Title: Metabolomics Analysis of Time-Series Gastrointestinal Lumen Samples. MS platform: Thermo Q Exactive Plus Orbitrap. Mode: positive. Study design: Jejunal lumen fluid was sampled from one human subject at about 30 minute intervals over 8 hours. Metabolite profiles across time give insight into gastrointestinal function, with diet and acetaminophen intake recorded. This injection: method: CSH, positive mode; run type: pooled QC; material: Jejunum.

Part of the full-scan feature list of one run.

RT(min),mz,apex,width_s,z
0.51,567.4396,5.8e5,2,-
0.51,976.6848,5.4e5,2,-
0.51,120.8338,5.2e5,2,-
0.51,524.3708,4.9e5,2,-
0.51,411.3234,4.3e5,2,-
0.51,381.3125,4.2e5,2,-
0.51,273.1244,4.1e5,2,-
0.51,338.2571,3.1e5,2,-
0.51,304.1759,2.3e5,5,-
0.52,384.2759,7.9e5,2,-
0.52,497.3602,5.6e5,2,-
0.52,348.2758,4.8e5,1,-
0.52,308.2081,3.0e5,2,-
0.52,169.0865,2.6e5,2,-
0.52,991.5594,1.5e5,2,-
0.52,510.2819,5.2e5,3,1
0.52,376.3073,4.2e5,2,-
0.52,259.2393,4.0e5,2,-
0.52,219.1753,3.5e5,1,-
0.52,572.2531,2.8e5,2,-
0.52,353.2316,2.5e5,1,-
0.52,146.9809,1.9e5,9,-
0.53,425.3389,1.1e6,2,-
0.53,322.1873,1.0e6,2,-
0.53,465.3324,4.9e5,2,-
0.53,264.2333,4.6e5,2,-
0.53,472.3057,3.6e5,2,-
0.53,350.2187,3.4e5,2,-
0.53,336.2031,3.2e5,3,-
0.53,225.1970,2.7e5,1,-
0.53,291.1966,2.1e5,2,-
0.53,299.1113,2.0e5,2,-
0.53,366.2501,1.6e5,3,-
0.53,401.3399,1.6e5,3,-
0.54,240.1968,9.6e5,1,-
0.54,258.2076,7.0e5,2,-
0.54,470.2896,5.3e5,2,1
0.54,303.2655,5.3e5,1,-
0.54,398.2917,4.8e5,2,-
0.54,493.3656,4.6e5,2,1
0.54,354.2653,2.7e5,2,-
0.54,341.1584,2.3e5,2,-
0.55,316.2495,6.9e5,3,1
0.55,395.2922,5.3e5,2,1
0.55,178.1233,5.2e5,2,-
0.55,417.2740,3.9e5,1,1
0.55,386.2917,2.8e5,3,-
0.55,340.2320,2.8e5,2,-
0.55,453.3705,1.9e5,2,-
0.55,436.3437,1.8e5,4,1
0.55,492.2715,1.6e5,1,-
0.55,207.1425,4.0e5,2,-
0.55,481.3002,4.0e5,2,-
0.55,193.1596,3.9e5,4,-
0.55,211.1703,3.9e5,4,-
0.55,175.1489,2.9e5,3,-
0.55,338.2188,1.5e5,3,-
0.56,401.2790,1.0e6,2,1
0.56,250.1788,1.0e6,3,1
0.56,214.1480,4.7e5,13,-
0.56,340.2496,2.9e5,4,-
0.56,284.1868,2.8e5,2,-
0.56,261.1108,2.5e5,2,-
0.56,239.1289,2.4e5,2,-
0.56,163.0760,2.1e5,3,-
0.56,229.1926,1.5e5,2,-
0.57,439.3546,9.5e5,2,1
0.57,484.3113,8.5e5,2,1
0.57,292.1766,4.0e5,2,-
0.57,506.2933,2.8e5,2,-
0.57,320.2081,2.4e5,3,-
0.57,288.9232,2.3e5,3,-
0.57,412.3073,2.2e5,2,-
0.57,502.4234,1.6e5,2,-
0.57,215.1280,1.5e5,3,-
0.58,380.2659,1.9e5,2,-
0.58,214.1096,1.8e5,3,-
0.59,474.2872,7.9e5,1,-
0.59,460.2711,5.1e5,3,-
0.59,361.2863,4.1e5,3,1
0.59,465.3343,2.3e5,2,-
0.59,369.2844,2.1e5,1,-
0.59,345.2050,1.8e5,2,-
0.59,431.2196,9.6e5,2,1
0.59,488.3020,7.0e5,2,1
0.59,383.3283,6.9e5,2,-
0.59,294.2054,5.9e5,1,-
0.59,409.1635,5.7e5,2,-
0.59,445.2351,4.8e5,2,-
0.59,267.1236,4.7e5,2,-
0.59,366.2652,4.4e5,2,-
0.59,330.2652,3.7e5,3,-
0.59,470.2892,3.2e5,2,-
0.59,506.3325,2.9e5,2,1
0.59,305.2125,2.6e5,2,-
0.59,547.3455,1.9e5,3,-
0.59,382.2598,1.7e5,3,-
0.59,480.3338,1.6e5,2,-
0.59,354.2652,1.6e5,3,-
0.60,481.3653,9.3e5,4,1
0.60,214.1016,8.0e5,11,-
0.60,1348.9558,7.6e5,1,-
0.60,929.6025,7.4e5,1,2
0.60,449.3394,7.2e5,2,-
0.60,1370.9352,6.9e5,2,-
0.60,224.9055,5.8e5,1,-
0.60,918.6126,5.7e5,1,2
0.60,340.2724,5.4e5,1,-
0.60,523.4126,5.0e5,2,1
0.60,236.1685,4.5e5,5,-
0.60,1143.2709,3.7e5,1,2
0.60,224.9124,3.6e5,1,-
0.60,359.3282,3.5e5,2,-
0.60,321.2589,3.3e5,3,-
0.60,225.1565,3.2e5,2,-
0.60,635.3747,3.0e5,1,-
0.60,123.8428,2.5e5,2,-
0.60,605.3929,2.5e5,1,-
0.60,949.6190,2.4e5,3,-
0.60,175.1196,2.4e5,2,-
0.60,201.1646,2.2e5,2,-
0.61,537.4284,8.3e5,4,1
0.61,551.4439,8.2e5,4,-
0.61,300.1458,4.9e5,20,-
0.61,348.2029,4.4e5,2,-
0.61,938.0905,2.8e5,2,-
0.61,332.2080,6.8e5,2,-
0.61,214.0308,4.0e5,4,-
0.61,192.1390,3.5e5,4,-
0.61,506.3496,3.5e5,3,-
0.61,242.2124,1.5e5,4,-
0.62,960.5711,2.8e5,2,-
0.62,300.2181,1.5e5,3,-
0.63,343.2968,1.2e6,2,-
0.63,381.3126,6.5e5,2,1
0.63,219.1388,3.5e5,2,-
0.63,441.3704,2.7e5,2,-
0.63,398.2918,1.7e5,3,-
0.64,916.6663,1.1e6,1,-
0.64,414.2897,6.5e5,2,-
0.64,613.3047,5.4e5,2,-
0.64,230.4011,4.3e5,2,-
0.64,230.6522,2.7e5,3,-
0.64,230.4082,2.7e5,2,-
0.64,1409.8859,1.8e5,3,-
0.64,269.1759,1.6e5,5,-
0.64,345.1823,1.5e5,2,-
0.64,1386.9004,1.5e5,3,-
0.64,959.5686,4.2e5,4,-
0.64,329.0063,3.2e5,2,-
0.64,327.0094,2.9e5,2,-
0.64,478.2489,1.9e5,2,-
0.65,484.3650,1.1e6,2,1
0.65,583.2572,8.9e5,2,1
0.65,214.1010,7.4e5,32,-
0.65,488.2711,4.7e5,3,-
0.65,556.2585,4.3e5,3,1
0.65,512.3367,3.2e5,2,-
0.65,404.3023,3.0e5,2,-
0.65,965.5847,2.8e5,2,-
0.65,372.0675,2.4e5,2,-
0.65,440.2791,2.3e5,1,-
0.65,624.2454,2.2e5,4,-
0.65,286.1450,2.2e5,2,-
0.65,323.2230,1.9e5,2,-
0.65,200.1928,1.7e5,46,-
0.66,494.2872,8.7e5,4,1
0.66,410.2917,7.4e5,3,1
0.66,409.2578,4.1e5,2,-
0.66,555.3162,2.5e5,3,-
0.67,392.2802,8.8e5,2,1
0.67,311.1866,1.8e5,2,-
0.67,364.2347,1.5e5,3,-
0.68,508.3654,6.2e5,2,1
0.68,442.3180,5.2e5,2,-
0.68,419.2422,4.7e5,2,-
0.68,472.3444,2.2e5,3,-
0.68,302.1225,1.7e5,2,-
0.69,460.2713,4.7e5,3,1
0.69,381.3129,2.0e5,2,-
0.69,214.0714,1.8e5,9,-
0.69,415.2132,1.8e5,3,-
0.69,167.0135,1.4e5,16,-
0.70,318.3016,2.5e5,2,-
0.70,172.1702,2.4e5,2,-
0.71,257.2234,1.1e6,2,-
0.71,301.2862,6.1e5,2,-
0.71,465.3051,3.5e5,2,-
0.71,343.1331,2.2e5,3,-
0.71,406.2455,1.4e5,2,-
0.71,437.3754,3.3e5,3,1
0.71,209.1547,2.8e5,2,-
0.71,242.2853,1.8e5,2,-
0.71,256.2284,1.7e5,4,-
0.72,534.3215,1.8e5,3,-
0.73,363.2633,9.1e5,2,-
0.73,414.3707,8.0e5,2,-
0.73,216.1964,7.4e5,2,-
0.73,385.3188,3.8e5,2,-
0.73,323.2709,3.2e5,2,-
